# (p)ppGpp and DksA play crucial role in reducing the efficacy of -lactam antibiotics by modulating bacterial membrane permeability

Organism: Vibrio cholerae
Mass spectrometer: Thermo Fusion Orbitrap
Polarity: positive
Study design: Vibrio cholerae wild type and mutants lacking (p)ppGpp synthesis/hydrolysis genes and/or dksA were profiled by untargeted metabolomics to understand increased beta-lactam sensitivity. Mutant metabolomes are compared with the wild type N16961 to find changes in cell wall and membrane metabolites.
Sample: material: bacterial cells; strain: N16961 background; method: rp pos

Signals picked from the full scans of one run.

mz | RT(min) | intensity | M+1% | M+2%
311.040 | 1.64 | 1.3e4 | - | -
253.216 | 1.64 | 1.1e4 | - | -
224.114 | 1.64 | 1.0e4 | - | -
173.154 | 1.64 | 9.4e3 | - | -
351.055 | 1.64 | 9.2e3 | - | -
193.034 | 1.64 | 6.7e3 | - | -
197.116 | 1.64 | 5.9e3 | - | -
175.002 | 1.67 | 4.2e4 | - | -
129.018 | 1.67 | 1.9e4 | - | -
276.987 | 1.67 | 1.3e4 | - | -
419.263 | 1.67 | 1.2e4 | - | -
220.998 | 1.67 | 1.2e4 | - | -
175.024 | 1.67 | 1.0e4 | - | -
182.104 | 1.67 | 9.7e3 | - | -
477.042 | 1.67 | 8.7e3 | - | -
176.971 | 1.67 | 5.6e3 | - | -
157.013 | 1.67 | 4.2e3 | - | -
97.065 | 1.70 | 1.8e4 | - | -
298.115 | 1.70 | 1.4e4 | - | -
147.029 | 1.70 | 1.1e4 | - | -
216.171 | 1.70 | 1.1e4 | - | -
250.130 | 1.70 | 8.3e3 | - | -
165.164 | 1.70 | 6.5e3 | - | -
225.183 | 1.70 | 5.7e3 | - | -
375.102 | 1.70 | 5.6e3 | - | -
285.243 | 1.70 | 5.3e3 | - | -
243.196 | 1.70 | 4.4e3 | - | -
111.055 | 1.70 | 4.2e3 | - | -
187.108 | 1.73 | 7.1e3 | - | -
181.071 | 1.73 | 4.5e3 | - | -
147.966 | 1.73 | 4.0e3 | - | -
247.129 | 1.76 | 3.0e4 | - | -
285.279 | 1.76 | 2.4e4 | - | -
85.029 | 1.76 | 1.6e4 | - | -
185.190 | 1.76 | 1.5e4 | - | -
71.049 | 1.76 | 1.2e4 | - | -
125.133 | 1.76 | 8.9e3 | - | -
300.061 | 1.76 | 7.3e3 | - | -
227.164 | 1.76 | 6.2e3 | - | -
255.268 | 1.79 | 1.5e4 | - | -
180.088 | 1.79 | 1.4e4 | - | -
159.113 | 1.79 | 8.4e3 | - | -
320.145 | 1.79 | 7.8e3 | - | -
166.094 | 1.79 | 6.4e3 | - | -
373.080 | 1.79 | 5.8e3 | - | -
302.172 | 1.79 | 4.9e3 | - | -
112.076 | 1.79 | 4.8e3 | - | -
207.211 | 1.79 | 4.3e3 | - | -
331.284 | 1.82 | 1.2e4 | - | -
246.117 | 1.82 | 8.7e3 | - | -
115.039 | 1.82 | 8.4e3 | - | -
149.012 | 1.82 | 5.1e3 | - | -
226.159 | 1.82 | 4.4e3 | - | -
104.034 | 1.82 | 4.3e3 | - | -
207.138 | 1.82 | 4.2e3 | - | -
152.032 | 1.84 | 3.4e4 | - | -
429.089 | 1.84 | 2.0e4 | - | -
75.081 | 1.84 | 1.5e4 | - | -
199.206 | 1.84 | 1.5e4 | - | -
107.086 | 1.84 | 1.5e4 | - | -
246.145 | 1.84 | 1.2e4 | - | -
277.249 | 1.84 | 1.1e4 | - | -
139.148 | 1.84 | 1.1e4 | - | -
166.072 | 1.84 | 1.0e4 | - | -
151.009 | 1.84 | 6.2e3 | - | -
97.008 | 1.84 | 5.8e3 | - | -
248.967 | 1.84 | 5.7e3 | - | -
267.268 | 1.84 | 4.9e3 | - | -
112.084 | 1.84 | 4.5e3 | - | -
271.227 | 1.87 | 2.6e4 | - | -
290.135 | 1.87 | 2.2e4 | - | -
111.023 | 1.87 | 2.0e4 | - | -
224.067 | 1.87 | 1.6e4 | - | -
165.127 | 1.87 | 6.6e3 | - | -
162.058 | 1.87 | 5.9e3 | - | -
184.986 | 1.87 | 5.6e3 | - | -
163.075 | 1.87 | 5.0e3 | - | -
183.102 | 1.90 | 1.1e4 | - | -
284.267 | 1.90 | 1.1e4 | - | -
265.253 | 1.90 | 1.0e4 | - | -
108.081 | 1.90 | 8.8e3 | - | -
187.097 | 1.90 | 6.6e3 | - | -
205.988 | 1.90 | 6.2e3 | - | -
520.139 | 1.90 | 6.2e3 | - | -
468.102 | 1.90 | 5.5e3 | - | -
115.087 | 1.90 | 4.9e3 | - | -
318.130 | 1.90 | 4.3e3 | - | -
96.089 | 1.90 | 4.2e3 | - | -
203.107 | 1.90 | 4.2e3 | - | -
229.144 | 1.90 | 4.1e3 | - | -
110.060 | 1.90 | 4.0e3 | - | -
118.094 | 1.90 | 3.3e3 | - | -
159.969 | 1.93 | 1.6e4 | - | -
266.042 | 1.93 | 1.5e4 | - | -
167.055 | 1.93 | 1.5e4 | - | -
270.014 | 1.93 | 9.5e3 | - | -
211.206 | 1.93 | 8.5e3 | - | -
129.055 | 1.93 | 8.0e3 | - | -
136.120 | 1.93 | 6.6e3 | - | -
193.121 | 1.93 | 6.4e3 | - | -
368.086 | 1.93 | 6.1e3 | - | -
213.923 | 1.93 | 5.9e3 | - | -
173.080 | 1.93 | 5.4e3 | - | -
594.158 | 1.93 | 5.0e3 | - | -
280.097 | 1.93 | 4.6e3 | - | -
442.301 | 1.93 | 4.1e3 | - | -
130.965 | 1.96 | 3.0e4 | - | -
120.981 | 1.96 | 2.6e4 | - | -
225.060 | 1.96 | 2.5e4 | - | -
227.237 | 1.96 | 1.5e4 | - | -
255.081 | 1.96 | 7.7e3 | - | -
286.282 | 1.96 | 7.5e3 | - | -
258.251 | 1.96 | 7.4e3 | - | -
100.039 | 1.96 | 6.5e3 | - | -
119.070 | 1.96 | 5.9e3 | - | -
191.179 | 1.96 | 5.3e3 | - | -
163.039 | 1.96 | 4.8e3 | - | -
223.206 | 1.99 | 1.8e4 | - | -
158.154 | 1.99 | 1.6e4 | - | -
233.113 | 1.99 | 1.4e4 | - | -
374.103 | 1.99 | 1.0e4 | - | -
208.064 | 1.99 | 9.0e3 | - | -
255.172 | 1.99 | 7.1e3 | - | -
333.177 | 1.99 | 6.3e3 | - | -
297.279 | 1.99 | 5.2e3 | - | -
259.104 | 2.02 | 3.2e4 | - | -
332.076 | 2.02 | 1.8e4 | - | -
82.073 | 2.02 | 1.5e4 | - | -
99.044 | 2.02 | 1.4e4 | - | -
72.089 | 2.02 | 3.9e3 | - | -
86.993 | 2.05 | 1.7e4 | - | -
356.069 | 2.05 | 1.3e4 | - | -
455.407 | 2.05 | 7.0e3 | - | -
93.013 | 2.05 | 5.8e3 | - | -
141.091 | 2.08 | 1.5e4 | - | -
139.050 | 2.08 | 1.3e4 | - | -
170.081 | 2.08 | 1.2e4 | - | -
299.295 | 2.08 | 1.2e4 | - | -
100.084 | 2.08 | 9.9e3 | - | -
136.105 | 2.08 | 5.7e3 | - | -
299.079 | 2.11 | 1.9e4 | - | -
151.148 | 2.11 | 1.0e4 | - | -
93.055 | 2.11 | 6.0e3 | - | -
107.951 | 2.11 | 5.9e3 | - | -
293.288 | 2.11 | 3.8e3 | - | -
299.258 | 2.14 | 1.8e4 | - | -
344.089 | 2.14 | 9.8e3 | - | -
113.964 | 2.14 | 6.8e3 | - | -
229.180 | 2.14 | 6.7e3 | - | -
449.121 | 2.14 | 5.2e3 | - | -
172.141 | 2.14 | 4.8e3 | - | -
392.288 | 2.14 | 4.8e3 | - | -
101.023 | 2.17 | 2.1e4 | - | -
202.986 | 2.17 | 1.8e4 | - | -
141.016 | 2.17 | 1.7e4 | - | -
218.959 | 2.17 | 1.5e4 | - | -
203.143 | 2.17 | 4.7e3 | - | -
179.179 | 2.17 | 4.5e3 | - | -
203.184 | 2.17 | 4.2e3 | - | -
119.086 | 2.20 | 1.7e4 | - | -
203.085 | 2.20 | 1.1e4 | - | -
201.112 | 2.20 | 6.2e3 | - | -
264.108 | 2.20 | 6.0e3 | - | -
286.090 | 2.20 | 5.8e3 | - | -
176.971 | 2.20 | 5.4e3 | - | -
175.097 | 2.20 | 5.0e3 | - | -
428.382 | 2.20 | 5.0e3 | - | -
97.008 | 2.20 | 4.8e3 | - | -
203.107 | 2.20 | 4.2e3 | - | -
217.118 | 2.23 | 2.3e4 | - | -
133.101 | 2.23 | 1.8e4 | - | -
213.221 | 2.23 | 9.6e3 | - | -
129.055 | 2.23 | 8.5e3 | - | -
228.030 | 2.23 | 7.3e3 | - | -
332.280 | 2.23 | 7.3e3 | - | -
241.205 | 2.23 | 5.2e3 | - | -
383.168 | 2.23 | 4.6e3 | - | -
202.180 | 2.26 | 4.0e4 | - | -
141.091 | 2.26 | 1.5e4 | - | -
235.246 | 2.26 | 1.1e4 | - | -
208.178 | 2.26 | 5.8e3 | - | -
267.232 | 2.26 | 5.1e3 | - | -
107.001 | 2.26 | 4.9e3 | - | -
252.189 | 2.26 | 4.4e3 | - | -
441.298 | 2.29 | 1.4e4 | - | -
163.112 | 2.29 | 1.2e4 | - | -
160.097 | 2.29 | 6.2e3 | - | -
130.131 | 2.29 | 5.1e3 | - | -
142.131 | 2.29 | 3.8e3 | - | -
132.998 | 2.32 | 1.8e4 | - | -
205.118 | 2.32 | 8.7e3 | - | -
193.122 | 2.32 | 7.1e3 | - | -
256.160 | 2.32 | 5.5e3 | - | -
115.050 | 2.35 | 5.0e3 | - | -
207.159 | 2.35 | 4.6e3 | - | -
348.070 | 2.35 | 4.1e3 | - | -
313.052 | 2.38 | 2.8e4 | - | -
334.973 | 2.38 | 1.7e4 | - | -
315.040 | 2.38 | 1.7e4 | - | -
133.050 | 2.38 | 6.6e3 | - | -
631.075 | 2.38 | 6.2e3 | - | -
347.002 | 2.38 | 5.4e3 | - | -
387.008 | 2.38 | 3.7e3 | - | -
163.075 | 2.38 | 3.6e3 | - | -
345.002 | 2.41 | 3.9e4 | - | -
283.033 | 2.41 | 2.4e4 | - | -
513.105 | 2.41 | 2.1e4 | - | -
542.058 | 2.41 | 1.7e4 | 50 | -
278.573 | 2.41 | 9.1e3 | - | -
361.046 | 2.41 | 6.8e3 | - | -
609.093 | 2.41 | 6.8e3 | - | -
386.085 | 2.41 | 5.7e3 | - | -
211.133 | 2.41 | 5.6e3 | - | -
226.159 | 2.41 | 5.1e3 | - | -
91.054 | 2.41 | 4.3e3 | - | -
579.043 | 2.44 | 1.7e4 | - | -
573.099 | 2.44 | 1.7e4 | - | -
578.035 | 2.44 | 1.3e4 | - | -
569.087 | 2.44 | 9.1e3 | - | -
383.033 | 2.44 | 6.6e3 | - | -
277.140 | 2.44 | 6.0e3 | - | -
270.251 | 2.44 | 4.9e3 | - | -
338.075 | 2.44 | 4.5e3 | - | -
343.994 | 2.47 | 4.1e4 | - | -
325.017 | 2.47 | 1.4e4 | - | -
464.143 | 2.47 | 1.4e4 | - | -
533.110 | 2.47 | 1.2e4 | - | -
125.003 | 2.47 | 1.1e4 | - | -
149.045 | 2.47 | 9.8e3 | - | -
557.121 | 2.47 | 7.5e3 | - | -
336.970 | 2.47 | 6.4e3 | - | -
347.040 | 2.47 | 5.0e3 | - | -
116.947 | 2.47 | 4.8e3 | - | -
164.948 | 2.49 | 2.1e4 | - | -
189.123 | 2.49 | 8.7e3 | - | -
302.172 | 2.49 | 6.3e3 | - | -
201.112 | 2.49 | 4.5e3 | - | -
269.161 | 2.52 | 1.5e4 | - | -
225.221 | 2.52 | 1.1e4 | - | -
183.101 | 2.52 | 9.5e3 | - | -
175.148 | 2.52 | 5.8e3 | - | -
130.131 | 2.52 | 5.3e3 | - | -
110.060 | 2.52 | 4.8e3 | - | -
115.087 | 2.52 | 4.5e3 | - | -
431.086 | 2.52 | 4.3e3 | - | -
173.080 | 2.52 | 4.3e3 | - | -
223.160 | 2.55 | 5.7e3 | - | -
176.971 | 2.55 | 5.6e3 | - | -
83.049 | 2.55 | 5.4e3 | - | -
519.139 | 2.58 | 1.9e4 | - | -
77.060 | 2.58 | 1.2e4 | - | -
152.017 | 2.58 | 6.2e3 | - | -
251.201 | 2.58 | 4.5e3 | - | -
251.237 | 2.58 | 3.7e3 | - | -
90.948 | 2.61 | 1.7e4 | - | -
229.216 | 2.61 | 1.4e4 | - | -
535.189 | 2.61 | 9.4e3 | - | -
239.237 | 2.61 | 8.0e3 | - | -
255.196 | 2.61 | 6.9e3 | - | -
306.243 | 2.61 | 4.4e3 | - | -
107.001 | 2.61 | 4.4e3 | - | -
93.013 | 2.61 | 3.9e3 | - | -
142.131 | 2.61 | 3.7e3 | - | -
105.003 | 2.64 | 2.6e4 | - | -
195.966 | 2.64 | 9.3e3 | - | -
344.111 | 2.64 | 7.7e3 | - | -
105.935 | 2.64 | 6.5e3 | - | -
142.167 | 2.64 | 6.2e3 | - | -
272.267 | 2.64 | 5.6e3 | - | -
158.081 | 2.64 | 5.3e3 | - | -
383.168 | 2.64 | 4.8e3 | - | -
243.196 | 2.64 | 4.7e3 | - | -
211.133 | 2.64 | 4.7e3 | - | -
300.262 | 2.64 | 4.1e3 | - | -
177.956 | 2.67 | 4.5e4 | - | -
166.986 | 2.67 | 7.2e3 | - | -
369.352 | 2.67 | 7.0e3 | - | -
301.059 | 2.67 | 4.5e3 | - | -
134.987 | 2.70 | 1.8e4 | - | -
246.145 | 2.70 | 1.5e4 | - | -
146.938 | 2.70 | 1.3e4 | - | -
167.972 | 2.70 | 1.1e4 | - | -
290.135 | 2.70 | 1.1e4 | - | -
161.970 | 2.70 | 8.8e3 | - | -
159.102 | 2.70 | 7.9e3 | - | -
143.118 | 2.70 | 7.6e3 | - | -
237.185 | 2.70 | 7.1e3 | - | -
194.162 | 2.70 | 5.6e3 | - | -
203.107 | 2.70 | 5.0e3 | - | -
205.195 | 2.73 | 2.4e4 | - | -
163.940 | 2.73 | 1.7e4 | - | -
163.039 | 2.73 | 4.8e3 | - | -
197.117 | 2.73 | 4.5e3 | - | -
93.055 | 2.73 | 4.3e3 | - | -
138.055 | 2.73 | 4.2e3 | - | -
136.076 | 2.76 | 4.6e4 | - | -
204.063 | 2.76 | 2.9e4 | - | -
152.997 | 2.76 | 1.6e4 | - | -
115.039 | 2.76 | 8.8e3 | - | -
147.044 | 2.76 | 6.9e3 | - | -
189.112 | 2.76 | 6.4e3 | - | -
149.012 | 2.76 | 4.3e3 | - | -
123.044 | 2.79 | 1.4e4 | - | -
135.945 | 2.79 | 1.3e4 | - | -
265.085 | 2.79 | 1.0e4 | - | -
131.107 | 2.79 | 6.3e3 | - | -
237.185 | 2.79 | 5.7e3 | - | -
207.159 | 2.79 | 5.2e3 | - | -
239.149 | 2.79 | 5.1e3 | - | -
449.122 | 2.79 | 4.6e3 | - | -
88.039 | 2.79 | 4.2e3 | - | -
171.174 | 2.82 | 1.3e4 | - | -
183.101 | 2.82 | 1.2e4 | - | -
184.969 | 2.82 | 1.0e4 | - | -
103.039 | 2.82 | 6.8e3 | - | -
205.122 | 2.82 | 6.2e3 | - | -
200.972 | 2.82 | 5.8e3 | - | -
280.097 | 2.82 | 5.5e3 | - | -
164.057 | 2.82 | 5.3e3 | - | -
206.198 | 2.82 | 4.8e3 | - | -
218.183 | 2.82 | 4.5e3 | - | -
130.965 | 2.85 | 3.0e4 | - | -
391.109 | 2.85 | 1.6e4 | - | -
122.068 | 2.85 | 1.2e4 | - | -
406.353 | 2.85 | 9.8e3 | - | -
201.185 | 2.85 | 7.4e3 | - | -
431.068 | 2.85 | 6.2e3 | - | -
112.084 | 2.85 | 5.5e3 | - | -
177.127 | 2.85 | 5.5e3 | - | -
213.923 | 2.85 | 5.2e3 | - | -
104.071 | 2.85 | 4.5e3 | - | -
469.099 | 2.85 | 3.5e3 | - | -
166.072 | 2.88 | 7.9e3 | - | -
173.081 | 2.88 | 5.2e3 | - | -
184.986 | 2.88 | 4.8e3 | - | -
206.067 | 2.88 | 4.0e3 | - | -
237.221 | 2.91 | 1.4e4 | - | -
468.102 | 2.91 | 7.7e3 | - | -
300.061 | 2.91 | 6.3e3 | - | -
174.128 | 2.91 | 5.3e3 | - | -
219.134 | 2.94 | 3.4e4 | - | -
157.159 | 2.94 | 2.1e4 | - | -
106.992 | 2.94 | 1.3e4 | - | -
209.190 | 2.94 | 9.8e3 | - | -
614.163 | 2.94 | 8.0e3 | - | -
165.139 | 2.94 | 6.9e3 | - | -
151.009 | 2.94 | 6.8e3 | - | -
373.081 | 2.94 | 6.0e3 | - | -
267.268 | 2.94 | 4.7e3 | - | -
464.131 | 2.94 | 4.6e3 | - | -
165.091 | 2.97 | 4.2e4 | - | -
372.106 | 2.97 | 3.6e4 | - | -
136.953 | 2.97 | 2.4e4 | - | -
281.074 | 2.97 | 1.5e4 | - | -
197.190 | 2.97 | 1.1e4 | - | -
247.129 | 2.97 | 8.8e3 | - | -
131.951 | 2.97 | 6.6e3 | - | -
93.055 | 2.97 | 5.9e3 | - | -
157.047 | 2.97 | 5.9e3 | - | -
174.076 | 2.97 | 4.8e3 | - | -
521.136 | 2.97 | 3.9e3 | - | -
217.216 | 3.00 | 4.6e4 | - | -
390.111 | 3.00 | 2.1e4 | - | -
176.985 | 3.00 | 1.0e4 | - | -
406.146 | 3.00 | 1.0e4 | - | -
193.122 | 3.00 | 8.5e3 | - | -
278.183 | 3.00 | 6.4e3 | - | -
260.161 | 3.00 | 6.0e3 | - | -
145.035 | 3.00 | 5.2e3 | - | -
145.086 | 3.00 | 4.6e3 | - | -
153.055 | 3.00 | 4.5e3 | - | -
313.114 | 3.00 | 4.4e3 | - | -
241.253 | 3.00 | 4.2e3 | - | -
116.017 | 3.00 | 4.0e3 | - | -
124.120 | 3.00 | 4.0e3 | - | -
99.117 | 3.03 | 1.8e4 | - | -
233.150 | 3.03 | 1.8e4 | - | -
133.101 | 3.03 | 1.5e4 | - | -
159.138 | 3.03 | 1.3e4 | - | -
93.070 | 3.03 | 1.2e4 | - | -
253.253 | 3.03 | 8.0e3 | - | -
179.107 | 3.03 | 6.8e3 | - | -
219.211 | 3.03 | 6.0e3 | - | -
90.063 | 3.03 | 4.9e3 | - | -
141.055 | 3.03 | 4.9e3 | - | -
142.131 | 3.03 | 4.8e3 | - | -
147.966 | 3.03 | 3.7e3 | - | -
239.095 | 3.06 | 9.4e3 | - | -
302.172 | 3.06 | 4.7e3 | - | -
442.301 | 3.09 | 4.9e3 | - | -
267.196 | 3.09 | 4.6e3 | - | -
308.081 | 3.12 | 2.9e4 | 20 | -
406.353 | 3.12 | 2.3e4 | - | -
154.084 | 3.12 | 1.8e4 | - | -
183.101 | 3.12 | 7.9e3 | - | -
187.097 | 3.12 | 7.0e3 | - | -
635.142 | 3.12 | 7.0e3 | - | -
95.060 | 3.12 | 4.8e3 | - | -
613.159 | 3.14 | 3.6e4 | - | -
392.337 | 3.14 | 1.2e4 | - | -
